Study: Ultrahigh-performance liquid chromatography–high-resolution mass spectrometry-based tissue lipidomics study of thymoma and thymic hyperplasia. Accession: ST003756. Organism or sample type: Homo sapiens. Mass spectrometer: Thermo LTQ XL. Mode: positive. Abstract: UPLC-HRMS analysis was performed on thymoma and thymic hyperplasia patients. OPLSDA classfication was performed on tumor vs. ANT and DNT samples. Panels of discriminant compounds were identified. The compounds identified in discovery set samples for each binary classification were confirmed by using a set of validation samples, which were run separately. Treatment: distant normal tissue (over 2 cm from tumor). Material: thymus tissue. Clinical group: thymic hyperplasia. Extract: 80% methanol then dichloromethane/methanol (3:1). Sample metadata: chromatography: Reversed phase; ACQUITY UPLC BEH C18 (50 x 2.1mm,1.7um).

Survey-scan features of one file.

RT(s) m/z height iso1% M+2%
108 332.292 2.6e4 12 -
108 394.261 1.0e4 - -
108 654.579 6.4e3 40 -
108 641.593 6.4e3 - -
108 1182.064 5.3e3 - -
108 945.813 3.9e3 54 -
108 472.392 3.7e3 - -
109 111.091 6.2e4 - -
109 276.268 7.5e3 - -
109 473.339 6.4e3 - -
109 1124.820 5.7e3 78 31
110 115.122 5.9e4 - -
110 486.335 1.2e4 23 -
110 680.594 6.0e3 54 -
111 571.427 1.8e4 74 -
111 550.233 7.0e3 37 -
111 480.423 5.6e3 - -
111 560.257 3.9e3 - -
113 436.341 7.3e4 16 -
114 549.414 2.2e4 57 -
114 1080.795 7.7e3 69 -
115 484.397 1.0e4 20 -
115 456.367 4.3e3 - -
115 384.934 4.2e3 - -
116 111.091 7.1e4 - -
116 527.401 2.2e4 39 -
116 1036.768 9.0e3 67 22
116 436.397 4.1e3 - -
117 118.086 6.5e4 - -
117 388.341 3.6e3 - -
118 416.372 5.4e3 26 -
118 738.579 5.4e3 38 -
118 371.314 4.2e3 - -
119 381.296 4.5e3 - -
120 741.581 6.3e4 32 6
120 429.278 6.1e4 14 -
120 100.075 5.3e4 - -
120 742.634 2.8e4 44 9
120 376.341 2.8e4 13 -
120 747.588 1.4e4 42 -
120 443.266 1.3e4 21 -
120 505.388 1.2e4 56 -
120 122.096 6.1e3 - -
120 857.548 4.6e3 54 -
120 801.573 4.1e3 - -
120 359.314 3.7e3 - -
122 132.101 6.7e4 - -
122 489.335 3.9e4 16 -
122 769.668 1.4e4 - -
122 563.256 1.3e4 22 -
122 992.742 1.1e4 58 -
122 475.282 8.5e3 26 -
122 763.561 7.4e3 46 -
122 814.557 3.7e3 44 -
123 632.453 1.5e4 32 13
123 605.303 4.6e3 - -
123 497.264 4.2e3 30 -
124 948.716 1.3e4 49 -
124 400.298 7.7e3 - -
124 196.816 5.8e3 - -
125 483.375 1.1e4 33 -
125 524.429 6.6e3 26 -
125 479.371 4.0e3 - -
127 460.268 1.6e4 - -
127 504.404 3.6e3 - -
128 904.690 1.5e4 43 13
128 506.418 4.4e3 - -
130 461.361 3.7e3 - -
131 132.101 6.7e4 - -
131 478.176 7.2e3 - -
131 256.175 4.4e3 - -
132 118.086 7.5e4 - -
133 860.664 1.5e4 40 14
134 174.160 7.5e4 - -
135 132.101 6.8e4 - -
135 596.570 4.3e3 32 -
136 521.115 5.8e3 46 26
136 491.455 5.7e3 34 -
136 463.376 3.8e3 - -
138 566.175 6.5e4 25 14
138 816.637 1.3e4 47 -
138 290.284 7.7e3 26 -
138 508.434 6.7e3 41 -
138 541.139 5.2e3 - -
140 218.060 3.6e3 - -
142 109.075 6.5e3 - -
142 534.368 5.1e3 34 -
143 772.612 1.5e4 41 -
143 550.142 6.9e3 44 25
143 578.173 4.2e3 38 -
145 730.244 4.9e4 46 24
147 104.070 1.9e4 - -
148 662.585 1.3e4 43 9
149 728.585 1.3e4 40 10
151 111.091 7.3e4 - -
152 121.122 4.6e4 - -
156 684.559 1.6e4 36 -
156 420.358 8.9e3 26 -
156 668.564 5.6e3 42 -
156 788.541 3.7e3 - -
160 445.366 8.5e3 32 -
160 186.148 4.1e3 - -
161 528.496 1.2e4 27 -
162 111.091 7.2e4 - -
162 640.534 1.9e4 29 -
162 240.268 1.8e4 10 -
162 195.122 1.6e4 - -
162 240.180 7.4e3 - -
162 465.375 6.7e3 22 -
162 283.299 6.2e3 17 -
162 144.982 5.3e3 - -
162 196.816 5.1e3 - -
163 516.424 1.3e4 - -
163 241.252 6.2e3 - -
165 112.075 6.9e3 - -
165 150.112 6.2e3 - -
166 464.372 4.3e4 - -
166 184.073 5.2e3 - -
167 774.563 4.4e4 34 8
168 134.986 1.0e4 - -
168 382.285 6.5e3 33 -
168 381.277 5.7e3 - -
169 596.507 1.3e4 27 -
172 772.546 1.8e4 40 -
172 475.355 5.2e3 44 -
172 800.577 4.3e3 55 -
173 624.538 8.2e3 29 -
175 338.341 7.1e4 14 -
175 675.674 2.6e4 36 8
175 649.658 1.9e4 46 -
175 312.325 1.8e4 11 -
175 419.314 6.4e3 - -
175 196.813 5.2e3 - -
175 158.117 5.0e3 - -
175 623.642 4.3e3 30 -
176 383.399 3.9e4 12 -
176 552.481 1.2e4 18 -
176 304.299 1.1e4 16 -
176 355.367 5.2e3 - -
178 818.587 7.1e3 46 -
178 816.571 4.1e3 - -
179 446.374 6.9e3 - -
179 798.560 6.5e3 - -
179 427.355 5.6e3 29 -
179 116.126 5.0e3 - -
179 112.094 4.1e3 - -
179 407.350 4.0e3 - -
180 121.122 4.6e4 - -
180 130.158 2.8e4 - -
181 118.086 6.5e4 - -
181 490.423 4.2e3 28 -
182 474.392 1.1e4 26 -
183 429.335 3.8e3 28 -
185 774.562 3.4e4 33 -
185 508.454 6.4e3 25 -
185 510.485 4.5e3 - -
186 508.433 5.2e3 32 -
186 196.815 4.9e3 - -
186 125.070 4.6e3 - -
187 123.055 3.6e4 3 -
189 132.101 6.6e4 - -
191 117.138 3.0e4 4 -
191 596.221 1.9e4 34 16
191 642.433 7.3e3 34 -
192 670.465 2.6e4 34 6
192 624.251 8.0e3 38 19
192 150.112 5.4e3 - -
192 464.428 4.5e3 30 -
194 194.117 4.4e3 - -
195 118.086 7.3e4 - -
195 580.512 7.2e3 29 -
195 468.475 6.9e3 29 -
198 698.496 6.4e3 58 -
200 536.502 4.3e4 25 3
200 772.546 1.2e4 50 -
200 212.149 6.0e3 - -
200 888.553 4.4e3 50 -
202 187.126 5.4e3 - -
204 478.423 4.7e3 - -
205 433.366 6.3e4 7 14
205 121.122 4.7e4 - -
205 130.086 1.5e4 - -
206 434.374 5.7e4 16 2
207 132.101 6.3e4 - -
208 111.091 7.3e4 - -
208 141.138 1.7e4 - -
210 178.037 4.8e3 - -
211 118.086 7.5e4 - -
213 111.091 7.5e4 - -
213 196.154 6.4e3 - -
214 144.101 1.0e4 - -
217 145.169 4.9e4 - -
217 508.434 1.7e4 20 -
217 126.054 7.5e3 - -
217 196.814 5.2e3 - -
218 125.070 4.4e3 - -
219 185.164 1.0e4 - -
219 536.486 5.5e3 37 -
220 640.193 3.0e4 35 19
220 673.525 4.4e3 - -
221 638.585 1.2e4 51 -
221 159.149 8.6e3 - -
221 136.061 5.1e3 - -
221 498.486 4.4e3 47 -
223 116.143 3.3e4 - -
223 664.600 1.5e4 - -
223 552.194 1.2e4 26 26
223 580.225 4.0e3 29 -
225 111.091 6.6e4 - -
225 556.528 2.5e4 23 5
225 157.133 1.5e4 - -
225 151.096 7.3e3 - -
225 131.117 6.1e3 - -
226 168.123 9.3e3 - -
226 665.603 5.9e3 25 -
227 118.086 7.3e4 - -
227 143.154 1.8e4 - -
227 640.528 1.4e4 44 -
228 132.101 6.5e4 - -
228 184.180 2.5e4 - -
228 114.091 1.3e4 - -
230 430.407 1.3e4 - -
230 182.165 9.7e3 - -
231 123.091 5.0e3 - -
232 624.160 5.3e3 40 -
232 374.361 5.0e3 21 -
233 196.817 4.9e3 - -
233 139.050 4.1e3 - -
234 111.091 7.4e4 - -
234 696.575 3.7e3 - -
237 113.070 5.3e3 - -
238 156.149 8.5e3 - -
238 196.814 4.7e3 - -
239 121.122 5.4e4 - -
239 670.466 4.2e4 37 5
240 530.345 1.7e4 28 -
240 678.564 8.4e3 51 -
240 726.527 5.0e3 51 -
241 358.367 2.2e4 - -
244 776.231 4.6e4 49 30
244 139.122 3.6e4 - -
244 116.106 2.4e4 - -
244 804.261 2.3e4 71 42
244 798.561 7.0e3 50 -
244 167.154 4.5e3 - -
244 492.459 4.0e3 - -
245 118.086 6.9e4 - -
247 144.138 4.2e3 - -
249 448.390 7.2e4 20 -
250 121.122 6.3e4 - -
250 132.101 6.2e4 - -
250 447.382 4.7e4 - -
250 432.352 1.4e4 - -
250 469.363 6.2e3 - -
250 893.755 5.7e3 81 -
251 391.283 7.2e4 18 -
251 464.407 4.1e3 - -
253 118.086 6.3e4 - -
253 385.349 4.7e3 - -
254 774.561 9.1e3 50 -
254 453.332 7.8e3 - -
254 361.243 4.7e3 - -
255 906.751 6.7e3 68 -
255 196.819 5.4e3 - -
255 432.340 4.2e3 - -
256 532.470 7.6e3 29 -
259 492.403 6.3e3 44 -
259 890.570 5.2e3 - -
260 111.091 7.1e4 - -
261 802.593 3.3e4 39 -
261 470.419 1.2e4 - -
263 942.845 3.8e3 - -
264 800.576 1.5e4 41 -
264 528.533 1.4e4 32 -
264 198.694 4.3e3 - -
265 128.127 7.5e3 - -
266 273.493 5.4e3 - -
266 431.341 3.6e3 - -
267 512.539 1.5e4 30 -
267 512.452 8.3e3 - -
267 513.464 3.8e3 - -
268 145.169 5.7e4 - -
268 512.485 3.2e4 - -
268 198.691 4.2e3 - -
269 513.528 9.2e3 - -
269 196.816 7.1e3 20 -
269 388.392 4.1e3 - -
270 654.544 3.4e4 37 9
272 591.475 1.0e4 33 -
272 798.561 3.9e3 - -
274 118.086 7.4e4 - -
274 804.550 6.3e3 52 -
275 802.593 2.7e4 50 10
276 465.141 6.6e3 37 -
276 464.371 5.9e3 34 -
277 132.101 6.2e4 - -
277 416.372 4.4e3 - -
277 457.434 4.3e3 - -
278 111.091 7.2e4 - -
278 145.169 6.2e4 - -
278 171.149 3.9e4 - -
280 121.122 6.9e4 - -
280 698.496 1.2e4 42 -
282 670.465 4.5e3 51 -
283 670.239 1.1e4 45 22
283 196.820 5.1e3 23 -
284 698.270 4.5e3 - -
285 324.216 3.2e4 - -
285 916.585 3.7e3 81 -
286 437.344 1.9e4 - -
286 800.577 1.4e4 44 -
286 141.113 1.3e4 - -
286 385.345 1.1e4 24 -
286 496.507 9.7e3 30 -
287 132.101 6.3e4 - -
287 110.059 1.2e4 - -
288 214.089 1.1e4 - -
288 726.527 5.9e3 57 -
290 780.552 4.2e4 36 9
292 854.566 7.5e3 46 -
294 100.111 2.3e4 - -
295 548.517 3.6e4 29 4
297 138.054 6.8e3 - -
297 716.209 3.8e3 - -
298 145.169 6.1e4 - -
298 132.101 5.8e4 - -
298 826.593 7.9e3 49 -
299 562.565 1.3e4 29 -
299 654.565 7.7e3 31 -
299 698.179 6.0e3 - -
299 699.179 4.7e3 42 -
300 447.382 1.1e4 28 -
301 686.554 5.6e3 52 -
302 714.211 1.3e4 43 -
302 574.532 1.1e4 43 -
304 121.122 7.1e4 - -
304 680.580 1.0e4 35 -
304 196.820 4.6e3 - -
305 652.548 7.5e3 42 -
307 830.568 5.5e4 40 9
307 584.559 3.3e4 30 6
307 626.212 1.2e4 46 25
308 526.517 2.0e4 30 -
308 654.244 4.9e3 47 39
309 754.535 1.1e4 41 15
309 678.565 6.6e3 - -
309 771.520 5.9e3 33 -
314 145.169 5.9e4 - -
314 510.486 9.2e3 - -
314 658.622 4.3e3 46 -
315 704.519 4.4e3 38 -
319 111.091 7.1e4 - -
321 698.497 3.0e4 30 8
321 150.112 5.9e3 - -
322 850.249 2.1e4 59 58
322 878.279 1.3e4 84 51
324 1153.718 2.2e4 55 17
324 103.122 8.0e3 - -
325 369.351 7.3e4 18 -
325 795.562 1.2e4 51 -
325 774.561 8.5e3 52 -
325 540.496 7.0e3 36 -
325 1170.744 4.6e3 65 -
325 808.508 4.4e3 61 -
325 860.562 4.2e3 45 -
325 198.689 3.8e3 - -
327 826.592 1.6e4 52 16
327 856.582 6.8e3 53 -
327 359.370 4.3e3 - -
328 771.562 2.7e4 40 -
328 727.572 6.7e3 47 -
328 790.593 3.7e3 - -
328 502.314 3.6e3 - -
329 510.486 1.4e4 31 -
329 806.620 4.9e3 - -
330 384.346 4.1e4 19 -
330 806.607 9.1e3 - -
330 356.939 7.9e3 - -
330 223.148 7.1e3 - -
330 406.916 6.7e3 - -
331 267.982 2.4e4 - -
331 384.934 2.1e4 - -
331 806.596 1.4e4 - -
331 806.530 1.0e4 - -
331 807.548 6.2e3 34 -
331 488.392 6.0e3 - -
331 562.517 5.3e3 - -
331 198.694 5.0e3 - -
331 325.219 4.9e3 - -
331 305.078 3.6e3 - -
332 677.557 1.9e4 41 -
332 788.520 1.9e4 45 13
332 146.165 1.8e4 - -
332 265.007 1.7e4 - -
332 338.341 1.4e4 17 -
332 487.038 1.2e4 15 -
332 790.556 8.3e3 - -
332 122.080 6.7e3 - -
332 273.493 5.5e3 - -
332 307.054 4.6e3 - -
